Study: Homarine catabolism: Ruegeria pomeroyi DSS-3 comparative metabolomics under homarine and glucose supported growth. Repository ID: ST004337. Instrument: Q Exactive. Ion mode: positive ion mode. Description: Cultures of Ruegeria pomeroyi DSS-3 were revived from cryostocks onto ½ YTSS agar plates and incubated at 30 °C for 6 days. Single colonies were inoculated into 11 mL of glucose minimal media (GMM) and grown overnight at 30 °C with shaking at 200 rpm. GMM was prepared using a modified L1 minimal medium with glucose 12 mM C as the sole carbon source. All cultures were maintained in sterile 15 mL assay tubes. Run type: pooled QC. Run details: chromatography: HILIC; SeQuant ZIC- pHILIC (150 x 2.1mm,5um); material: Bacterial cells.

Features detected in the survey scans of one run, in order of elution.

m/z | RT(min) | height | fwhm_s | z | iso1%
154.0862 | 24.55 | 2.7e4 | 15 | - | -
97.0081 | 24.55 | 2.7e4 | 31 | - | -
183.1016 | 24.55 | 2.6e4 | 32 | - | -
256.9757 | 24.55 | 2.2e4 | 12 | - | -
148.9436 | 24.55 | 2.0e4 | 5 | - | -
196.9670 | 24.55 | 1.9e4 | 11 | - | -
375.9256 | 24.55 | 1.8e4 | 5 | - | -
237.9933 | 24.55 | 1.5e4 | 6 | - | -
154.0975 | 24.57 | 7.4e4 | 38 | - | -
140.9973 | 24.57 | 4.2e4 | 27 | - | -
197.1035 | 24.57 | 2.6e4 | 50 | - | -
199.1191 | 24.57 | 2.3e4 | 13 | - | -
105.0452 | 24.57 | 2.0e4 | 17 | - | -
157.0609 | 24.58 | 2.7e4 | 12 | - | -
109.0652 | 24.58 | 2.1e4 | 21 | - | -
143.1010 | 24.58 | 2.0e4 | 7 | - | -
61.0513 | 24.60 | 2.8e4 | 10 | - | -
89.0796 | 24.60 | 2.1e4 | 48 | - | -
161.0921 | 24.60 | 2.0e4 | 22 | - | -
260.9120 | 24.60 | 1.9e4 | 7 | - | -
164.1362 | 24.60 | 1.7e4 | 8 | - | -
120.9725 | 24.62 | 5.4e4 | 31 | - | -
180.9397 | 24.62 | 3.3e4 | 74 | - | -
154.0612 | 24.62 | 3.0e4 | 54 | - | -
263.9106 | 24.62 | 2.7e4 | 30 | - | -
142.9963 | 24.62 | 2.6e4 | 29 | - | -
149.0598 | 24.62 | 2.4e4 | 17 | - | -
232.1137 | 24.62 | 2.2e4 | 20 | - | -
70.0407 | 24.62 | 1.9e4 | 17 | - | -
85.0403 | 24.63 | 8.6e4 | 48 | - | -
88.0956 | 24.63 | 6.2e4 | 14 | - | -
195.9744 | 24.63 | 3.3e4 | 23 | - | -
157.1085 | 24.63 | 2.7e4 | 34 | - | -
148.0869 | 24.63 | 2.5e4 | 27 | - | -
183.0878 | 24.63 | 2.3e4 | 20 | - | -
176.1393 | 24.63 | 2.3e4 | 24 | - | -
234.1336 | 24.63 | 2.3e4 | 27 | - | -
172.0968 | 24.63 | 2.2e4 | 15 | - | -
140.9715 | 24.63 | 2.1e4 | 71 | - | -
199.9495 | 24.63 | 2.0e4 | 17 | - | -
172.1162 | 24.63 | 1.8e4 | 18 | - | -
102.0684 | 24.63 | 1.8e4 | 6 | - | -
137.0822 | 24.65 | 1.7e5 | 65 | - | -
127.0480 | 24.65 | 6.9e4 | 23 | - | -
158.1289 | 24.65 | 2.8e4 | 18 | - | -
162.0873 | 24.65 | 2.7e4 | 17 | - | -
82.0144 | 24.65 | 2.7e4 | 76 | - | -
123.1169 | 24.65 | 2.5e4 | 18 | - | -
396.9137 | 24.65 | 2.3e4 | 29 | - | -
171.1241 | 24.65 | 2.1e4 | 18 | - | -
200.0341 | 24.65 | 2.0e4 | 15 | - | -
222.1127 | 24.65 | 1.9e4 | 6 | - | -
154.9478 | 24.65 | 1.7e4 | 7 | - | -
76.0649 | 24.65 | 1.6e4 | 11 | - | -
96.9578 | 24.66 | 1.7e5 | 130 | - | -
120.0238 | 24.66 | 1.6e5 | 81 | - | -
302.8687 | 24.66 | 3.5e4 | 36 | - | -
296.9261 | 24.66 | 3.3e4 | 63 | - | -
123.0748 | 24.66 | 2.5e4 | 16 | - | -
150.0662 | 24.66 | 2.3e4 | 14 | - | -
238.8981 | 24.66 | 1.7e4 | 6 | - | -
100.0248 | 24.68 | 6.9e4 | 64 | - | -
171.0877 | 24.68 | 2.7e4 | 47 | - | -
155.0564 | 24.68 | 2.3e4 | 10 | - | -
303.9028 | 24.68 | 2.3e4 | 17 | - | -
218.9487 | 24.68 | 2.3e4 | 46 | - | -
62.0438 | 24.68 | 2.0e4 | 11 | - | -
125.1075 | 24.68 | 2.0e4 | 12 | - | -
107.0859 | 24.69 | 2.4e4 | 34 | - | -
240.1423 | 24.69 | 2.2e4 | 23 | - | -
158.0561 | 24.69 | 1.7e4 | 5 | - | -
130.9330 | 24.71 | 7.7e4 | 68 | - | -
352.9211 | 24.71 | 3.3e4 | 8 | - | -
127.0753 | 24.71 | 2.8e4 | 11 | - | -
173.0008 | 24.71 | 2.2e4 | 11 | - | -
175.0969 | 24.71 | 2.2e4 | 8 | - | -
121.0860 | 24.71 | 1.6e4 | 15 | - | -
244.1907 | 24.72 | 2.9e4 | 17 | - | -
438.8408 | 24.72 | 2.2e4 | 8 | - | -
318.9390 | 24.72 | 1.9e4 | 10 | - | -
144.1019 | 24.72 | 1.7e4 | 12 | - | -
125.9865 | 24.74 | 4.1e4 | 62 | - | -
259.1473 | 24.74 | 2.7e4 | 14 | - | -
274.8938 | 24.74 | 2.5e4 | 13 | - | -
185.1034 | 24.74 | 2.5e4 | 22 | - | -
108.0448 | 24.74 | 2.3e4 | 57 | - | -
204.1238 | 24.74 | 2.2e4 | 18 | - | -
252.8707 | 24.74 | 1.9e4 | 17 | - | -
186.9441 | 24.75 | 6.0e4 | 85 | - | -
97.0652 | 24.75 | 3.5e4 | 9 | - | -
128.1072 | 24.75 | 2.2e4 | 31 | - | -
151.1117 | 24.75 | 2.1e4 | 7 | - | -
150.0914 | 24.75 | 1.8e4 | 7 | - | -
134.0125 | 24.77 | 5.3e4 | 18 | - | -
175.0391 | 24.77 | 3.6e4 | 58 | - | -
159.0078 | 24.77 | 3.2e4 | 21 | - | -
101.9847 | 24.77 | 2.9e4 | 47 | - | -
153.0659 | 24.77 | 2.3e4 | 12 | - | -
374.9033 | 24.79 | 5.3e4 | 17 | - | -
124.0417 | 24.79 | 4.2e4 | 20 | - | -
118.0352 | 24.79 | 3.0e4 | 53 | - | -
183.1016 | 24.79 | 2.4e4 | 18 | - | -
226.1803 | 24.79 | 2.3e4 | 7 | - | -
181.1221 | 24.79 | 2.1e4 | 7 | - | -
179.0352 | 24.79 | 2.1e4 | 12 | - | -
300.9231 | 24.79 | 1.8e4 | 6 | - | -
127.0748 | 24.80 | 3.2e4 | 13 | - | -
98.0799 | 24.80 | 2.8e4 | 40 | - | -
215.9734 | 24.80 | 2.1e4 | 13 | - | -
196.9670 | 24.80 | 1.9e4 | 7 | - | -
86.0242 | 24.80 | 1.7e4 | 6 | - | -
62.0608 | 24.82 | 1.7e5 | 26 | - | -
137.0502 | 24.82 | 9.5e4 | 47 | - | -
171.9594 | 24.82 | 8.3e4 | 125 | - | -
241.1546 | 24.82 | 3.9e4 | 53 | - | -
216.0115 | 24.82 | 2.5e4 | 83 | - | -
130.9330 | 24.83 | 6.4e4 | 11 | - | -
178.9030 | 24.83 | 4.4e4 | 47 | - | -
77.0394 | 24.83 | 4.3e4 | 27 | - | -
82.0270 | 24.83 | 3.4e4 | 36 | - | -
163.0294 | 24.83 | 2.4e4 | 9 | - | -
123.0807 | 24.83 | 2.4e4 | 44 | - | -
171.0764 | 24.83 | 2.3e4 | 13 | - | -
61.0512 | 24.83 | 2.1e4 | 7 | - | -
111.1172 | 24.83 | 2.1e4 | 16 | - | -
256.1657 | 24.83 | 1.8e4 | 5 | - | -
218.8955 | 24.85 | 6.3e4 | 62 | - | -
138.0342 | 24.85 | 5.1e4 | 51 | - | -
143.9968 | 24.85 | 2.8e4 | 63 | - | -
143.0439 | 24.85 | 2.2e4 | 20 | - | -
213.0773 | 24.85 | 1.7e4 | 6 | - | -
213.0985 | 24.86 | 5.6e4 | 63 | - | -
260.9120 | 24.86 | 2.5e4 | 14 | - | -
183.0877 | 24.86 | 2.3e4 | 8 | - | -
400.8860 | 24.86 | 2.2e4 | 11 | - | -
284.8669 | 24.86 | 2.1e4 | 20 | - | -
112.0396 | 24.86 | 1.9e4 | 11 | - | -
343.8952 | 24.86 | 1.6e4 | 7 | - | -
226.9362 | 24.86 | 1.5e4 | 6 | - | -
174.0010 | 24.88 | 5.4e4 | 22 | - | -
155.9943 | 24.88 | 3.1e4 | 46 | - | -
164.0819 | 24.88 | 2.1e4 | 19 | - | -
166.0462 | 24.88 | 1.9e4 | 21 | - | -
108.0579 | 24.88 | 1.6e4 | 5 | - | -
220.9252 | 24.88 | 1.6e4 | 6 | - | -
143.0451 | 24.89 | 2.3e4 | 7 | - | -
218.9485 | 24.89 | 2.2e4 | 10 | - | -
340.9150 | 24.89 | 2.0e4 | 13 | - | -
152.0706 | 24.89 | 1.8e4 | 5 | - | -
199.1192 | 24.89 | 1.8e4 | 6 | - | -
124.0759 | 24.89 | 1.8e4 | 7 | - | -
252.1442 | 24.91 | 2.6e4 | 14 | - | -
142.0520 | 24.91 | 2.6e4 | 18 | - | -
136.9498 | 24.92 | 8.5e4 | 8 | - | -
274.8935 | 24.92 | 1.5e4 | 7 | - | -
268.8933 | 24.94 | 7.4e4 | 39 | - | -
123.0999 | 24.94 | 1.8e4 | 7 | - | -
154.9477 | 24.94 | 1.8e4 | 9 | - | -
